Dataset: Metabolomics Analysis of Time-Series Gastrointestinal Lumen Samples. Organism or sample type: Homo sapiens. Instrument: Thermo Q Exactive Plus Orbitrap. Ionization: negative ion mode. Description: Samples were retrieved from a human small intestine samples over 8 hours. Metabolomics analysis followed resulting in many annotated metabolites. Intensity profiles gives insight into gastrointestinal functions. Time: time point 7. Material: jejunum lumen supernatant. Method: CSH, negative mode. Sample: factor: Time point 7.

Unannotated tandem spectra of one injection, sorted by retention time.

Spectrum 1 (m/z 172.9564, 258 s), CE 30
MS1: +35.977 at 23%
productMz:154.946 int:100
productMz:172.956 int:20
productMz:76.968 int:2

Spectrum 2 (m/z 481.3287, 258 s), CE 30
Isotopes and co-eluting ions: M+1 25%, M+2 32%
productMz:197.098 int:100
productMz:391.232 int:55
productMz:304.204 int:18
productMz:376.791 int:14
productMz:352.929 int:12
productMz:262.757 int:12

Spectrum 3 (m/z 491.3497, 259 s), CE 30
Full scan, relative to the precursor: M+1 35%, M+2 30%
productMz:391.232 int:100
productMz:201.702 int:73
productMz:304.205 int:56
productMz:166.582 int:53
productMz:152.909 int:49
productMz:250.412 int:44

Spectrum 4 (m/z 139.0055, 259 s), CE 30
productMz:96.958 int:100
productMz:139.005 int:34
productMz:105.122 int:4
productMz:105.988 int:3

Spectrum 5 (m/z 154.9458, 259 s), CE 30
productMz:154.946 int:100
productMz:72.992 int:2
productMz:97.023 int:1
productMz:83.038 int:1

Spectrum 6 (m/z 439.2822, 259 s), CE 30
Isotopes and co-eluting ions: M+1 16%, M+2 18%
productMz:304.201 int:100
productMz:83.049 int:54
productMz:228.396 int:39
productMz:174.220 int:36
productMz:74.129 int:33
productMz:131.561 int:32

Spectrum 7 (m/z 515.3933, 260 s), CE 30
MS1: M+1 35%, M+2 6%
productMz:457.486 int:100
productMz:311.542 int:83
productMz:91.595 int:83

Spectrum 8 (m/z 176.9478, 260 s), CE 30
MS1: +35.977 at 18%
productMz:156.941 int:100
productMz:176.948 int:18
productMz:158.936 int:9
productMz:94.979 int:7
productMz:140.880 int:1
productMz:132.880 int:1
productMz:123.922 int:1

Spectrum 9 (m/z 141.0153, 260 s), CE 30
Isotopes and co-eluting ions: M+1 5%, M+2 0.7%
productMz:112.941 int:100
productMz:81.020 int:95
productMz:78.001 int:91
productMz:127.930 int:91
productMz:131.134 int:91
productMz:83.963 int:90
productMz:122.849 int:90
productMz:124.905 int:90
productMz:127.115 int:89
productMz:102.068 int:87

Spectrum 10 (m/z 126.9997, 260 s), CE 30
productMz:111.572 int:100
productMz:78.522 int:100

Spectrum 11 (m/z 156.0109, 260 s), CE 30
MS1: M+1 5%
productMz:156.011 int:100
productMz:92.049 int:46
productMz:79.980 int:3
productMz:78.972 int:2
productMz:128.131 int:1

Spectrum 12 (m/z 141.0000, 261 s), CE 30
productMz:94.469 int:100
productMz:71.788 int:99
productMz:91.574 int:88

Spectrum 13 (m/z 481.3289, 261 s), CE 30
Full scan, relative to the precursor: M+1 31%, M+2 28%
productMz:391.234 int:100
productMz:201.693 int:31
productMz:186.328 int:27
productMz:103.634 int:23

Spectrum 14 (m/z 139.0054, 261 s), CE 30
productMz:96.958 int:100
productMz:139.006 int:30
productMz:76.772 int:4
productMz:115.911 int:4
productMz:95.166 int:4

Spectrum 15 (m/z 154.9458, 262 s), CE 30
productMz:154.946 int:100
productMz:72.991 int:3
productMz:139.171 int:1

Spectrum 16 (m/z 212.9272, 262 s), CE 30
productMz:149.115 int:100
productMz:147.099 int:49
productMz:93.052 int:20
productMz:142.004 int:20
productMz:136.042 int:17
productMz:92.049 int:17
productMz:157.014 int:15
productMz:141.000 int:14
productMz:137.046 int:10
productMz:156.011 int:9

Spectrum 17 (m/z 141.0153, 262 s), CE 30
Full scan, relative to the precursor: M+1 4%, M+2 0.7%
productMz:88.121 int:100
productMz:76.057 int:80
productMz:113.938 int:78
productMz:87.091 int:67

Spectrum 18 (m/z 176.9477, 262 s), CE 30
productMz:156.941 int:100
productMz:176.948 int:17
productMz:158.938 int:11
productMz:94.979 int:6

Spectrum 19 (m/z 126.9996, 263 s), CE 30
productMz:74.313 int:100
productMz:108.853 int:85

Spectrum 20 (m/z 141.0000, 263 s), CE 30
productMz:74.755 int:100
productMz:94.107 int:94
productMz:123.282 int:84

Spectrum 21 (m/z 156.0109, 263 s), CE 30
productMz:156.011 int:100
productMz:92.049 int:43
productMz:79.979 int:2
productMz:78.972 int:1
productMz:93.033 int:1
productMz:143.938 int:1

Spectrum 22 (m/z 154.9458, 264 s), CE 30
productMz:154.946 int:100
productMz:72.991 int:2
productMz:74.855 int:1
productMz:103.989 int:1

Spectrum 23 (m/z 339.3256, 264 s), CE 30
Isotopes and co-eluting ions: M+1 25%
productMz:339.325 int:100
productMz:256.904 int:1

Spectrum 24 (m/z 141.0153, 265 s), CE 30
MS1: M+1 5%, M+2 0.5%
productMz:101.223 int:100
productMz:98.121 int:98
productMz:110.977 int:95
productMz:70.288 int:93
productMz:71.533 int:80

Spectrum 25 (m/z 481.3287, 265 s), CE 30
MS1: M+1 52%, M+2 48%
productMz:391.233 int:100
productMz:203.123 int:92
productMz:384.654 int:78
productMz:277.846 int:65

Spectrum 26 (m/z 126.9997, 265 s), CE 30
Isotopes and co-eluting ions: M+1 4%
productMz:81.322 int:100

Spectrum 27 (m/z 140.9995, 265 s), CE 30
productMz:138.059 int:100
productMz:131.637 int:97
productMz:118.251 int:96
productMz:70.619 int:90
productMz:92.370 int:88

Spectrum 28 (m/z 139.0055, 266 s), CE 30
productMz:96.959 int:100
productMz:139.006 int:31
productMz:79.203 int:4
productMz:96.098 int:4

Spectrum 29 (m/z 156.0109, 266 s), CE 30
productMz:156.011 int:100
productMz:92.049 int:44
productMz:79.980 int:2
productMz:78.971 int:2
productMz:116.844 int:1
productMz:154.194 int:1
productMz:93.974 int:1

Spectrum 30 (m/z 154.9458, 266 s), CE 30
productMz:154.946 int:100
productMz:72.991 int:2

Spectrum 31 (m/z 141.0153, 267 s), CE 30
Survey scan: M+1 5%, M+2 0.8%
productMz:109.179 int:100
productMz:89.449 int:97

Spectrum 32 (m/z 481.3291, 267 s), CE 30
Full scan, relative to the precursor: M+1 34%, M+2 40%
productMz:391.233 int:100
productMz:469.921 int:47
productMz:475.368 int:46
productMz:154.134 int:44

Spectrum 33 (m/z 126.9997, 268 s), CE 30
productMz:93.043 int:100

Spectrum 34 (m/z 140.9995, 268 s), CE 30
productMz:137.095 int:100
productMz:88.053 int:91
productMz:81.930 int:87
productMz:120.915 int:81
productMz:124.092 int:80
productMz:100.012 int:78
productMz:113.993 int:74
productMz:86.112 int:74
productMz:84.089 int:74
productMz:105.848 int:72

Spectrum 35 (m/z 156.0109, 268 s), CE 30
productMz:156.011 int:100
productMz:92.049 int:49
productMz:79.980 int:3
productMz:78.972 int:3
productMz:107.961 int:1
productMz:149.957 int:1

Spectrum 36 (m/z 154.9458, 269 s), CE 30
productMz:154.946 int:100
productMz:72.991 int:3

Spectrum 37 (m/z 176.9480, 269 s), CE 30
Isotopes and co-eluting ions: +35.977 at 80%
productMz:156.941 int:100
productMz:176.948 int:19
productMz:158.937 int:13
productMz:94.979 int:8
productMz:174.953 int:2

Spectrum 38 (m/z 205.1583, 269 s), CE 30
productMz:205.159 int:100
productMz:195.838 int:2
productMz:203.124 int:2
productMz:104.020 int:1

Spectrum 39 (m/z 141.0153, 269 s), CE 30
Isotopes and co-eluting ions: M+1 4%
productMz:121.162 int:100
productMz:90.738 int:99
productMz:97.750 int:91
productMz:72.783 int:90
productMz:73.413 int:90

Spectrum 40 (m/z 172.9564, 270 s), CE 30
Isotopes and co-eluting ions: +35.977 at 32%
productMz:154.946 int:100
productMz:172.956 int:21
productMz:76.968 int:2

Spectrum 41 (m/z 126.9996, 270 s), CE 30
productMz:83.203 int:100

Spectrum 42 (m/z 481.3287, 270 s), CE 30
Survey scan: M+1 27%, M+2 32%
productMz:391.232 int:100
productMz:203.123 int:63
productMz:351.728 int:55

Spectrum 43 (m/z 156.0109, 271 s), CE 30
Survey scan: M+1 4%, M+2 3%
productMz:156.011 int:100
productMz:92.049 int:48
productMz:79.979 int:4
productMz:78.972 int:1

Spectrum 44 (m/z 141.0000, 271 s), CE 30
productMz:94.332 int:100
productMz:111.172 int:98
productMz:73.147 int:93
productMz:87.873 int:92
productMz:116.264 int:90
productMz:99.742 int:85

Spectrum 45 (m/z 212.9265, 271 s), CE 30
productMz:149.115 int:100
productMz:147.099 int:50
productMz:142.003 int:21
productMz:92.049 int:17
productMz:93.052 int:16
productMz:141.000 int:14
productMz:157.014 int:13
productMz:136.042 int:13
productMz:137.045 int:9
productMz:156.011 int:8

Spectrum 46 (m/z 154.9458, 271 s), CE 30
productMz:154.946 int:100
productMz:82.509 int:1

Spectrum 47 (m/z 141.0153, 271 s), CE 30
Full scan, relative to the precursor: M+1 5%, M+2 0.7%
productMz:135.944 int:100
productMz:77.076 int:100
productMz:80.990 int:98
productMz:116.917 int:96
productMz:73.103 int:96
productMz:125.995 int:94
productMz:84.912 int:93
productMz:137.892 int:93
productMz:77.063 int:91
productMz:72.970 int:91

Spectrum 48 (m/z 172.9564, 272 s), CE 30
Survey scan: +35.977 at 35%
productMz:154.946 int:100
productMz:172.956 int:19
productMz:76.968 int:2

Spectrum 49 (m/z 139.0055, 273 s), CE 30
productMz:96.958 int:100
productMz:139.006 int:35
productMz:70.961 int:7
productMz:85.035 int:6

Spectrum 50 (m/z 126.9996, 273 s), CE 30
productMz:91.919 int:100
productMz:117.356 int:96
productMz:122.914 int:86
productMz:124.583 int:83

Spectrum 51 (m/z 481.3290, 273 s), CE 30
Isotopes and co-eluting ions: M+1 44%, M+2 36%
productMz:391.232 int:100
productMz:203.109 int:67
productMz:311.859 int:57
productMz:96.906 int:57
productMz:217.758 int:57
productMz:227.081 int:57
productMz:190.232 int:55

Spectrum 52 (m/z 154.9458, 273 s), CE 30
productMz:154.946 int:100
productMz:72.992 int:2
productMz:76.085 int:1
productMz:92.050 int:1
productMz:118.894 int:1

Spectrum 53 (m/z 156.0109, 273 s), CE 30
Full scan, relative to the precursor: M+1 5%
productMz:156.011 int:100
productMz:92.049 int:47
productMz:79.979 int:2
productMz:78.972 int:2
productMz:113.033 int:1
productMz:113.043 int:1

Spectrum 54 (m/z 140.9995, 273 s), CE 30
productMz:112.435 int:100
productMz:83.734 int:100

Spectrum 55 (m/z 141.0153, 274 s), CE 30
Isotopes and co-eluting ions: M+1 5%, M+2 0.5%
productMz:128.173 int:100
productMz:96.041 int:95
productMz:120.059 int:94
productMz:141.018 int:85

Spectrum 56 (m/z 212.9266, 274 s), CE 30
productMz:149.115 int:100
productMz:147.099 int:47
productMz:142.003 int:20
productMz:93.052 int:19
productMz:157.014 int:17
productMz:92.049 int:15
productMz:136.042 int:13
productMz:141.000 int:11
productMz:137.045 int:10
productMz:156.011 int:8

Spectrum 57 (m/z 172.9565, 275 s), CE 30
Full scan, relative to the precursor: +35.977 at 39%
productMz:154.946 int:100
productMz:172.956 int:20
productMz:76.968 int:2
productMz:154.976 int:1

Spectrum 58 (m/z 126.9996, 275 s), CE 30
productMz:70.853 int:100
productMz:70.534 int:90
productMz:99.271 int:88

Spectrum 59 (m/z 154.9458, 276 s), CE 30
productMz:154.946 int:100
productMz:72.991 int:2
productMz:117.972 int:1
productMz:99.008 int:1

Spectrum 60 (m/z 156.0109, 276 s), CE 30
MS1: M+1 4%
productMz:156.011 int:100
productMz:92.049 int:45
productMz:79.980 int:3
productMz:78.972 int:2
productMz:82.021 int:1

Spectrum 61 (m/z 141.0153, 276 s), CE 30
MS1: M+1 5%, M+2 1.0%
productMz:74.921 int:100
productMz:100.098 int:100
productMz:87.095 int:91
productMz:87.889 int:89
productMz:139.011 int:88
productMz:111.933 int:87
productMz:78.908 int:87
productMz:120.084 int:85
productMz:95.069 int:81
productMz:139.052 int:79

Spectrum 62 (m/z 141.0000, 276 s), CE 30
productMz:115.928 int:100
productMz:101.641 int:92
productMz:130.408 int:76

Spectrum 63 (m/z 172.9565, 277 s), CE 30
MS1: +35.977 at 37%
productMz:154.946 int:100
productMz:172.956 int:20
productMz:76.968 int:2
productMz:154.916 int:1

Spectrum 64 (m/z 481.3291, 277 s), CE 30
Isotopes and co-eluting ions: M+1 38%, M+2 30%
productMz:391.233 int:100
productMz:201.173 int:83
productMz:218.443 int:58
productMz:83.555 int:54
productMz:109.645 int:54
productMz:103.025 int:53
productMz:208.646 int:52

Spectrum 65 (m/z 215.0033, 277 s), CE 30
productMz:154.946 int:100
productMz:149.115 int:43
productMz:147.100 int:22
productMz:172.956 int:18
productMz:93.052 int:8
productMz:143.999 int:8
productMz:196.993 int:8
productMz:92.049 int:3
productMz:138.039 int:3
productMz:159.009 int:3

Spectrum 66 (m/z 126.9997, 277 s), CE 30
productMz:70.514 int:100

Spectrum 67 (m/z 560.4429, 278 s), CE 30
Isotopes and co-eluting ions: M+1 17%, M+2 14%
productMz:524.467 int:100
productMz:336.155 int:78
productMz:158.813 int:74
productMz:487.701 int:73
productMz:98.022 int:71
productMz:99.105 int:71
productMz:428.380 int:69

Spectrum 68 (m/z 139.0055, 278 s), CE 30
productMz:96.959 int:100
productMz:139.006 int:24
productMz:84.840 int:5
productMz:103.589 int:4

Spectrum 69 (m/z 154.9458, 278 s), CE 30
productMz:154.946 int:100
productMz:72.991 int:2
productMz:82.003 int:1
productMz:135.074 int:1

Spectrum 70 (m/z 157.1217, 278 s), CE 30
productMz:157.122 int:100
productMz:113.925 int:60
productMz:93.052 int:14
productMz:98.938 int:14
productMz:75.007 int:6
productMz:89.023 int:4
productMz:148.930 int:3

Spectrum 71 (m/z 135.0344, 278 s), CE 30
productMz:80.131 int:100
productMz:122.378 int:95
productMz:94.411 int:77

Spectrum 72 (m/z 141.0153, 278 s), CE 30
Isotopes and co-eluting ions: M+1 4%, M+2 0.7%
productMz:99.751 int:100
productMz:102.825 int:89

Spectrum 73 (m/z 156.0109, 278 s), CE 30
productMz:156.011 int:100
productMz:92.049 int:46
productMz:79.980 int:4
productMz:78.972 int:2
productMz:129.057 int:1
productMz:85.880 int:1

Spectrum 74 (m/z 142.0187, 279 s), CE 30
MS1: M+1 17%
productMz:88.012 int:100
productMz:74.529 int:98

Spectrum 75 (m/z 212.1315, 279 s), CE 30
productMz:148.112 int:100
productMz:146.096 int:55
productMz:141.000 int:38
productMz:92.049 int:32
productMz:136.042 int:24
productMz:156.011 int:23
productMz:134.027 int:7

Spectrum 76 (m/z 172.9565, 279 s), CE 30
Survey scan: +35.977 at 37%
productMz:154.946 int:100
productMz:172.956 int:21
productMz:76.968 int:2

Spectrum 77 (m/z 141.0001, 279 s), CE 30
productMz:95.075 int:100
productMz:133.716 int:89

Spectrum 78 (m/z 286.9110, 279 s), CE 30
productMz:232.924 int:100
productMz:197.171 int:6
productMz:197.149 int:4
productMz:232.897 int:3
productMz:214.913 int:3
productMz:221.775 int:2
productMz:154.946 int:2
productMz:75.082 int:1

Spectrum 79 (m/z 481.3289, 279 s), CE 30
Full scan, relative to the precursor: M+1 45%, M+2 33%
productMz:391.231 int:100
productMz:423.102 int:67
productMz:147.290 int:55
productMz:179.305 int:53
productMz:112.873 int:52
productMz:79.362 int:52

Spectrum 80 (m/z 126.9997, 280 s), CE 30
productMz:87.055 int:100
productMz:89.858 int:86

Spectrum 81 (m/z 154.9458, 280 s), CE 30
productMz:154.946 int:100
productMz:72.991 int:4
productMz:87.792 int:1
productMz:142.419 int:1

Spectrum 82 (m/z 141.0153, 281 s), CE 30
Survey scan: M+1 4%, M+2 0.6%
productMz:76.980 int:100
productMz:97.133 int:97
productMz:141.019 int:94

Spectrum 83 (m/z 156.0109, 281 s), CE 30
productMz:156.011 int:100
productMz:92.049 int:47
productMz:78.972 int:4
productMz:79.979 int:4

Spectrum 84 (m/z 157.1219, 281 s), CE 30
productMz:157.122 int:100
productMz:113.925 int:65
productMz:98.938 int:19
productMz:93.052 int:6
productMz:96.974 int:4
productMz:75.007 int:3
productMz:140.136 int:3
productMz:124.951 int:3
productMz:87.059 int:2

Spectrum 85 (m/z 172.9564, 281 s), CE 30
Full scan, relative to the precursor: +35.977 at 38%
productMz:154.946 int:100
productMz:172.956 int:19
productMz:76.968 int:2
productMz:154.916 int:1

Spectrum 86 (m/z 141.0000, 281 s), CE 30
productMz:110.466 int:100
productMz:137.785 int:99

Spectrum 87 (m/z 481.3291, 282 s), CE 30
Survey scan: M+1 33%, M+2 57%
productMz:201.286 int:100
productMz:433.728 int:73
productMz:391.236 int:72
productMz:164.219 int:64
productMz:114.437 int:60

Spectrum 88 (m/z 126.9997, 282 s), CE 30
productMz:81.459 int:100
productMz:114.600 int:89

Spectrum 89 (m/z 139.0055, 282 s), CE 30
productMz:96.959 int:100
productMz:139.005 int:27
productMz:92.807 int:5
productMz:103.824 int:4

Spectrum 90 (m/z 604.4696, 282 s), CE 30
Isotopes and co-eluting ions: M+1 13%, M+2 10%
productMz:568.492 int:100
productMz:271.226 int:14
productMz:203.115 int:14
productMz:190.130 int:11
productMz:213.779 int:11
productMz:210.939 int:10
productMz:73.080 int:10
productMz:179.145 int:9

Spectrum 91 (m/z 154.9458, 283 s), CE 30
productMz:154.946 int:100
productMz:72.991 int:4
productMz:139.127 int:1
productMz:130.072 int:1
productMz:124.055 int:1

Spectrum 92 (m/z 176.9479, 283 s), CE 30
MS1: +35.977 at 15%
productMz:156.942 int:100
productMz:176.948 int:17
productMz:158.938 int:10
productMz:94.979 int:7
productMz:108.984 int:1

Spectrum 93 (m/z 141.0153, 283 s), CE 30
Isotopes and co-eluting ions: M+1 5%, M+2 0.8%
productMz:116.725 int:100
productMz:75.623 int:94

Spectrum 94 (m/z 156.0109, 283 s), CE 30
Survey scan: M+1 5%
productMz:156.011 int:100
productMz:92.049 int:47
productMz:79.980 int:3
productMz:78.972 int:1
productMz:152.032 int:1

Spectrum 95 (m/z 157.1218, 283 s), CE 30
productMz:157.122 int:100
productMz:113.925 int:64
productMz:98.938 int:17
productMz:93.052 int:7
productMz:75.007 int:5
productMz:113.896 int:3

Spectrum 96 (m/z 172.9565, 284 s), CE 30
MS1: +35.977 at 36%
productMz:154.946 int:100
productMz:172.956 int:20
productMz:76.968 int:2
productMz:154.915 int:1
productMz:154.969 int:1

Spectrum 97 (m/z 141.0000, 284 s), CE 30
productMz:73.787 int:100
productMz:84.044 int:77
productMz:92.946 int:74
productMz:83.579 int:71

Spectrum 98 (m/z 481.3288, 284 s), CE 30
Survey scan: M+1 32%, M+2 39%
productMz:391.231 int:100
productMz:418.223 int:54
productMz:78.015 int:50
productMz:133.112 int:50
productMz:161.892 int:49

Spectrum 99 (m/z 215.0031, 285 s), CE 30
productMz:154.946 int:100
productMz:149.115 int:30
productMz:172.956 int:20
productMz:147.099 int:16
productMz:196.994 int:11
productMz:143.999 int:8
productMz:93.052 int:7
productMz:142.995 int:4
productMz:159.010 int:3
productMz:138.038 int:3

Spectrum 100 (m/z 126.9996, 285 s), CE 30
productMz:71.076 int:100
